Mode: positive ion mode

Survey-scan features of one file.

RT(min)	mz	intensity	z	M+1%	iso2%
4.53	236.999	5.3e3	-	-	-
4.54	255.945	1.2e4	-	-	-
4.55	218.151	5.5e3	-	-	-
4.56	279.092	9.2e3	-	-	-
4.56	143.996	3.0e4	-	-	-
4.57	557.218	7.7e3	1	28	-
4.58	239.966	8.4e3	-	-	-
4.59	185.114	7.0e3	-	-	-
4.60	287.170	7.1e3	1	17	-
4.62	218.151	5.4e3	1	20	-
4.63	367.134	6.2e3	-	-	-
4.64	250.177	2.4e4	1	13	-
4.64	272.936	7.9e3	-	-	-
4.67	279.092	1.1e4	-	-	-
4.67	301.077	5.2e3	-	-	-
4.67	599.281	5.5e3	-	-	-
4.70	239.969	7.9e3	-	-	-
4.70	271.188	1.1e4	-	-	-
4.72	247.176	4.7e3	-	-	-
4.72	165.044	5.5e3	-	-	-
4.73	292.153	1.8e4	1	15	-
4.74	292.150	1.9e4	1	15	-
4.74	583.254	1.7e4	1	34	-
4.75	239.966	8.4e3	-	-	-
4.75	418.261	6.3e3	1	26	-
4.76	165.046	6.9e3	-	-	-
4.76	123.040	1.3e4	-	-	-
4.77	156.041	9.5e3	-	-	-
4.77	669.214	6.7e3	-	-	-
4.77	147.035	4.7e3	-	-	-
4.79	272.936	8.7e3	-	-	-
4.81	126.989	4.9e3	-	-	-
4.82	255.942	1.2e4	-	-	-
4.82	130.966	2.6e4	-	-	-
4.83	355.263	2.9e4	1	24	-
4.83	373.273	1.1e4	1	23	-
4.83	231.907	6.2e3	-	-	-
4.83	353.153	5.0e3	-	-	-
4.84	218.151	4.8e3	-	-	-
4.85	418.261	5.7e3	-	-	-
4.86	240.232	5.1e3	-	-	-
4.86	309.131	1.2e4	1	15	-
4.86	365.277	7.7e3	-	-	-
4.86	240.229	5.1e3	-	-	-
4.86	475.241	5.1e3	-	-	-
4.87	343.294	4.9e3	1	34	-
4.90	299.183	2.6e4	-	-	-
4.91	414.508	1.8e4	-	-	-
4.91	265.150	1.6e4	2	29	-
4.91	253.642	1.2e4	2	29	-
4.91	339.267	9.9e3	1	25	-
4.91	256.145	7.3e3	-	-	-
4.91	534.270	5.4e3	1	33	-
4.91	432.307	3.2e4	1	29	4
4.91	244.638	2.6e4	2	30	-
4.92	235.633	8.7e3	-	-	-
4.93	255.945	1.1e4	-	-	-
4.95	255.942	1.1e4	-	-	-
4.95	134.117	5.4e3	-	-	-
4.95	939.853	5.3e3	3	88	-
4.97	255.945	1.1e4	-	-	-
4.97	583.256	6.1e3	1	36	-
4.98	288.287	8.0e3	-	-	-
4.98	245.077	6.8e3	-	-	-
4.98	385.305	5.6e3	-	-	-
4.99	231.907	6.7e3	-	-	-
5.01	88.953	2.3e4	-	-	-
5.01	318.878	1.2e4	-	-	-
5.01	188.917	1.1e4	-	-	-
5.01	319.198	6.0e3	-	-	-
5.01	100.111	5.5e3	-	-	-
5.01	273.955	5.4e3	-	-	-
5.01	192.941	4.7e3	-	-	-
5.02	158.027	2.7e4	-	-	-
5.02	167.012	1.6e4	-	-	-
5.02	488.269	1.2e4	1	29	-
5.02	472.300	9.5e3	-	-	-
5.02	432.309	9.3e3	1	25	-
5.02	218.151	5.7e3	-	-	-
5.02	399.769	5.2e3	-	-	-
5.03	272.257	9.0e3	-	-	-
5.03	254.246	5.3e3	-	-	-
5.04	272.933	9.1e3	-	-	-
5.06	147.035	4.9e3	-	-	-
5.08	255.945	1.2e4	-	-	-
5.08	288.291	2.9e4	1	21	-
5.09	208.943	6.8e3	1	14	-
5.10	244.261	4.7e3	-	-	-
5.11	236.999	5.7e3	-	-	-
5.11	535.203	2.2e4	1	24	104
5.11	318.105	1.2e4	1	17	53
5.11	158.960	1.0e4	-	-	-
5.13	218.151	5.8e3	1	16	-
5.16	350.987	7.1e3	-	-	-
5.17	348.989	6.5e3	-	-	-
5.17	177.952	4.9e3	-	-	-
5.18	388.304	6.7e3	1	27	-
5.18	272.936	7.8e3	-	-	-
5.19	419.240	5.1e3	1	27	-
5.19	256.299	7.7e3	-	-	-
5.20	239.966	8.8e3	1	17	-
5.20	288.291	4.8e3	-	-	-
5.21	272.933	8.8e3	-	-	-
5.21	228.267	6.4e3	-	-	-
5.22	344.279	2.9e4	1	18	-
5.23	184.002	1.2e4	-	-	-
5.26	185.114	7.2e3	-	-	-
5.27	462.343	6.8e3	-	-	-
5.27	839.870	5.6e3	-	-	-
5.27	847.254	5.0e3	1	16	-
5.28	839.459	9.9e3	-	-	-
5.28	839.664	7.9e3	-	-	-
5.28	839.266	7.2e3	1	27	-
5.28	238.216	6.4e3	-	-	-
5.28	847.056	6.3e3	-	-	-
5.28	839.861	4.7e3	-	-	-
5.28	839.470	8.3e3	-	-	-
5.28	846.849	5.1e3	1	25	-
5.32	298.273	1.8e4	1	22	-
5.32	174.127	2.2e4	1	13	-
5.32	320.255	8.9e3	1	20	-
5.32	82.014	6.3e3	-	-	-
5.34	324.235	1.2e4	1	23	-
5.35	255.942	1.1e4	-	-	-
5.35	279.096	8.0e3	-	-	-
5.41	358.295	7.6e3	-	-	-
5.41	437.192	2.4e4	1	23	-
5.41	415.210	8.2e3	1	24	-
5.42	453.165	7.6e3	-	-	-
5.42	461.272	5.3e3	-	-	-
5.42	414.321	5.3e3	1	24	-
5.43	268.264	1.7e4	-	-	-
5.43	429.368	2.1e4	1	24	-
5.43	255.945	1.2e4	-	-	-
5.43	430.369	5.6e3	-	-	-
5.44	346.198	1.8e4	1	19	-
5.45	307.128	7.9e3	1	16	-
5.45	482.323	6.4e3	-	-	-
5.45	521.216	4.8e3	1	31	-
5.45	238.112	2.9e4	2	26	-
5.45	159.076	7.9e3	-	-	-
5.45	325.137	7.9e3	1	18	-
5.45	230.119	4.9e3	-	-	-
5.45	300.288	4.7e3	-	-	-
5.46	144.981	5.1e3	-	-	-
5.47	288.197	9.1e3	1	19	-
5.48	370.294	3.1e4	1	22	-
5.49	90.507	7.1e3	-	-	-
5.49	337.233	5.1e3	1	21	-
5.50	468.308	8.2e3	1	24	-
5.50	293.207	6.0e3	1	19	-
5.51	88.953	2.3e4	-	-	-
5.51	101.949	1.2e4	-	-	-
5.51	231.907	8.9e3	-	-	-
5.51	151.034	8.8e3	-	-	-
5.51	77.038	6.0e3	-	-	-
5.51	192.940	5.7e3	-	-	-
5.51	273.955	5.5e3	-	-	-
5.52	539.208	1.3e4	1	27	-
5.52	215.092	5.8e3	-	-	-
5.52	457.228	4.8e3	-	-	-
5.54	318.299	9.7e3	1	18	-
5.54	279.092	9.2e3	-	-	-
5.54	531.266	8.7e3	1	28	-
5.55	459.381	7.3e3	1	30	-
5.55	272.200	1.7e4	1	17	-
5.55	459.377	7.3e3	1	30	-
5.57	288.200	1.3e4	1	18	-
5.59	455.387	9.0e3	-	-	-
5.60	426.260	7.9e3	1	23	-
5.61	282.281	1.2e4	-	-	-
5.62	382.316	1.3e4	1	22	-
5.62	175.132	7.8e3	-	-	-
5.62	253.633	1.9e4	2	25	-
5.62	254.131	4.8e3	-	-	-
5.63	104.106	2.1e4	1	6	-
5.63	490.288	7.8e3	1	24	-
5.64	357.279	1.5e4	1	24	-
5.66	452.277	8.5e3	1	23	-
5.66	311.256	6.3e3	1	24	-
5.66	350.254	5.0e3	1	30	-
5.67	239.966	7.9e3	-	-	-
5.69	228.270	3.1e4	1	16	-
5.69	494.323	2.8e4	1	21	-
5.69	542.324	5.2e3	1	39	-
5.70	272.936	7.6e3	-	-	-
5.70	399.769	6.7e3	-	-	-
5.70	231.904	5.9e3	-	-	-
5.71	266.284	1.1e4	-	-	-
5.71	384.239	5.2e3	1	37	-
5.72	284.292	3.3e4	1	14	-
5.72	282.583	1.5e4	-	-	-
5.72	252.269	1.9e4	-	-	-
5.73	272.933	7.5e3	-	-	-
5.74	149.059	9.8e3	-	-	-
5.74	290.142	8.9e3	1	13	-
5.74	518.322	5.0e3	1	29	-
5.75	416.336	3.2e4	1	23	-
5.77	410.265	1.0e4	1	26	-
5.77	311.257	8.1e3	1	22	-
5.78	242.285	2.8e4	-	-	-
5.78	245.615	1.4e4	-	-	-
5.78	447.180	1.3e4	-	-	-
5.78	490.223	1.0e4	1	20	-
5.78	474.258	9.9e3	1	22	-
5.78	434.266	8.3e3	1	24	-
5.80	516.307	2.0e4	1	21	-
5.80	578.276	1.0e4	1	27	-
5.80	494.554	6.9e3	-	-	-
5.80	308.616	6.4e3	2	33	-
5.81	478.301	5.3e3	-	-	-
5.82	304.298	2.2e4	1	19	-
5.82	258.278	1.1e4	-	-	-
5.83	255.193	2.2e4	-	-	-
5.83	482.324	7.5e3	1	24	-
5.84	256.299	7.4e3	1	19	-
5.84	277.236	7.4e3	-	-	-
5.84	322.295	5.4e3	1	20	-
5.86	343.245	2.6e4	1	20	-
5.86	511.158	1.5e4	1	26	-
5.86	321.262	1.4e4	-	-	-
5.86	527.132	9.8e3	1	26	12
5.86	387.271	4.8e3	1	22	-
5.86	284.295	2.1e4	1	19	-
5.88	478.294	1.7e4	1	23	-
5.88	415.350	1.1e4	1	26	-
5.88	337.272	9.5e3	1	26	-
5.88	526.292	5.8e3	-	-	-
5.90	502.294	2.4e4	1	23	-
5.91	361.273	1.3e4	1	25	-
5.91	279.647	2.2e4	2	32	-
5.91	542.321	9.6e3	1	27	-
5.91	604.294	4.7e3	1	36	-
5.92	544.338	2.8e4	1	25	7
5.92	442.351	2.6e4	1	25	5
5.92	291.646	8.7e3	2	38	-
5.94	61.008	7.3e3	-	-	-
5.94	272.936	6.7e3	-	-	-
5.95	255.942	9.5e3	-	-	-
5.95	272.933	7.1e3	-	-	-
5.96	260.638	6.9e3	2	42	-
5.96	482.323	3.2e4	1	21	4
5.96	483.324	6.9e3	-	-	-
5.97	526.293	2.8e4	1	24	-
5.99	303.648	1.2e4	2	32	-
5.99	473.198	1.6e4	1	22	-
5.99	337.273	1.2e4	1	19	-
5.99	258.623	1.2e4	1	7	-
5.99	516.240	9.5e3	1	21	-
5.99	579.292	5.1e3	1	31	-
5.99	635.252	5.0e3	1	30	-
6.00	258.626	1.2e4	1	7	-
6.00	500.274	1.1e4	1	25	-
6.00	479.185	1.1e4	-	-	-
6.00	457.399	9.7e3	1	28	-
6.00	497.197	8.9e3	1	25	-
6.00	460.281	7.6e3	1	23	-
6.00	540.241	5.6e3	-	-	-
6.00	455.185	5.3e3	-	-	-
6.01	361.272	8.7e3	1	26	-
6.01	88.952	1.9e4	-	-	-
6.01	188.919	1.2e4	-	-	-
6.01	318.879	1.1e4	-	-	-
6.01	231.908	8.8e3	-	-	-
6.01	77.039	5.9e3	-	-	-
6.02	603.292	2.5e4	-	-	-
6.02	659.248	1.4e4	1	28	-
6.02	643.281	1.3e4	1	27	26
6.02	558.293	4.7e3	-	-	-
6.02	520.570	3.3e4	-	-	-
6.02	604.293	3.3e4	1	23	5
6.02	566.321	1.9e4	1	23	-
6.02	459.355	1.4e4	-	-	-
6.02	330.127	1.4e4	2	37	-
6.02	321.622	1.2e4	-	-	-
6.02	628.293	6.5e3	1	31	-
6.02	322.130	5.3e3	-	-	-
6.03	787.603	5.0e3	-	-	-
6.04	436.282	7.2e3	-	-	-
6.06	369.350	8.5e3	-	-	-
6.08	330.336	9.2e3	1	28	-
6.09	239.966	8.0e3	-	-	-
6.09	448.343	3.0e4	1	26	-
6.09	386.325	9.3e3	1	26	-
6.10	449.341	7.4e3	-	-	-
6.10	616.345	7.4e3	1	26	-
6.11	466.293	9.3e3	1	23	-
6.12	235.169	1.6e4	-	-	-
6.13	479.258	5.9e3	1	26	-
6.13	273.646	5.5e3	-	-	-
6.13	508.340	1.8e4	1	25	-
6.14	286.310	1.0e4	-	-	-
6.14	246.623	9.1e3	-	-	-
6.14	268.301	5.4e3	-	-	-
6.15	313.272	3.2e4	1	17	-
6.15	81.520	2.1e4	-	-	-
6.15	455.294	8.2e3	-	-	-
6.15	363.287	6.0e3	1	27	-
6.15	476.269	5.9e3	1	31	-
6.15	492.238	4.9e3	-	-	-
6.15	570.353	7.0e3	1	31	-
6.16	279.233	1.2e4	-	-	-
6.16	546.354	1.1e4	1	29	-
6.16	237.002	4.6e3	-	-	-
6.16	462.297	1.4e4	1	22	-
6.17	240.099	7.6e3	-	-	-
6.17	496.567	2.9e4	1	4	-
6.17	580.290	2.3e4	1	30	7
6.17	184.072	1.5e4	-	-	-
6.17	309.624	1.3e4	2	31	-
6.17	597.279	7.8e3	1	35	-
6.17	276.650	7.6e3	2	29	-
6.17	336.219	6.4e3	-	-	-
6.17	534.296	5.1e3	1	22	-
6.18	276.654	7.6e3	2	28	-
6.18	268.660	6.5e3	2	33	-
6.18	412.777	5.1e3	-	-	-
6.21	184.002	9.5e3	-	-	-
6.21	239.966	6.6e3	-	-	-
6.22	332.330	1.1e4	1	23	-
6.23	478.322	2.4e4	1	31	-
6.23	303.230	6.0e3	-	-	-
6.24	504.309	1.7e4	1	27	-
6.25	796.539	1.6e4	1	41	12
6.25	340.660	1.2e4	2	29	-
6.26	292.653	1.5e4	2	27	-
6.26	319.652	9.8e3	2	31	-
6.27	757.467	1.4e4	-	-	-
6.27	291.252	2.8e4	1	17	-
6.27	336.308	2.0e4	1	20	-
6.27	255.628	1.5e4	2	23	-
6.27	568.335	1.3e4	1	29	-
6.27	401.287	1.2e4	1	19	-
6.27	538.244	1.0e4	-	-	-
6.27	151.096	7.7e3	-	-	-
6.27	375.202	5.0e3	1	23	-
6.28	329.208	6.2e3	-	-	-
6.28	379.304	6.2e3	-	-	-
6.28	265.596	5.5e3	-	-	-
6.28	555.235	5.3e3	1	24	-
6.28	288.600	5.1e3	-	-	-
6.28	396.329	4.8e3	-	-	-
6.28	713.441	3.1e4	1	32	-
6.28	473.264	1.4e4	2	47	-
6.28	490.225	1.1e4	1	23	-
6.28	454.678	1.1e4	-	-	-
6.28	380.335	7.7e3	1	29	-
6.28	472.214	6.6e3	-	-	-
6.28	433.229	6.2e3	-	-	-
6.28	945.527	5.0e3	1	45	-
6.29	450.357	2.1e4	1	28	-
6.29	282.277	8.1e3	-	-	-
6.29	259.147	7.2e3	-	-	-
6.29	505.272	6.8e3	2	42	-
6.29	513.261	1.3e4	2	43	-
6.29	605.307	7.7e3	-	-	-
6.29	604.300	5.7e3	-	-	-
6.29	618.246	5.6e3	-	-	-
6.29	685.391	5.2e3	1	38	-
6.30	987.572	1.6e4	1	42	-
6.30	486.297	1.1e4	2	60	-
6.31	647.437	1.0e4	-	-	-
6.31	374.191	9.3e3	2	41	-
6.31	482.737	7.4e3	2	43	-
6.31	297.148	6.9e3	2	29	-
6.31	260.156	6.8e3	-	-	-
6.31	289.675	5.4e3	-	-	-
6.31	526.300	2.9e4	2	54	-
6.31	280.170	2.5e4	-	-	-
6.31	356.530	2.4e4	3	50	-
6.31	599.439	2.2e4	-	-	-
6.31	765.977	2.0e4	2	93	-
6.31	518.732	1.9e4	-	-	-
6.31	267.943	1.9e4	-	-	-
6.31	498.091	1.4e4	-	-	-
6.31	269.647	1.3e4	-	-	-
6.31	177.957	1.3e4	-	-	-
6.31	258.640	1.1e4	-	-	-
6.31	797.474	1.1e4	2	78	-
6.31	499.206	1.0e4	-	-	-
6.31	502.008	1.0e4	-	-	-
6.31	318.117	9.0e3	-	-	-
6.31	754.988	8.3e3	2	97	-
6.31	805.463	7.8e3	2	83	-
6.31	515.545	7.3e3	-	-	-
6.31	534.787	6.3e3	1	40	-
6.31	351.204	6.2e3	-	-	-
6.32	524.297	1.9e4	1	39	-
6.32	564.315	1.8e4	1	32	-
6.32	301.634	1.7e4	2	40	-
6.32	289.177	1.3e4	-	-	-
6.32	258.643	1.1e4	-	-	-
6.32	557.797	1.1e4	2	54	-
6.32	603.410	1.0e4	-	-	-
6.32	374.186	9.8e3	2	39	-
6.32	565.782	8.1e3	-	-	-
6.32	602.271	7.6e3	-	-	-
6.32	586.303	7.5e3	1	43	-
6.32	641.364	6.6e3	-	-	-
6.32	527.298	6.2e3	-	-	-
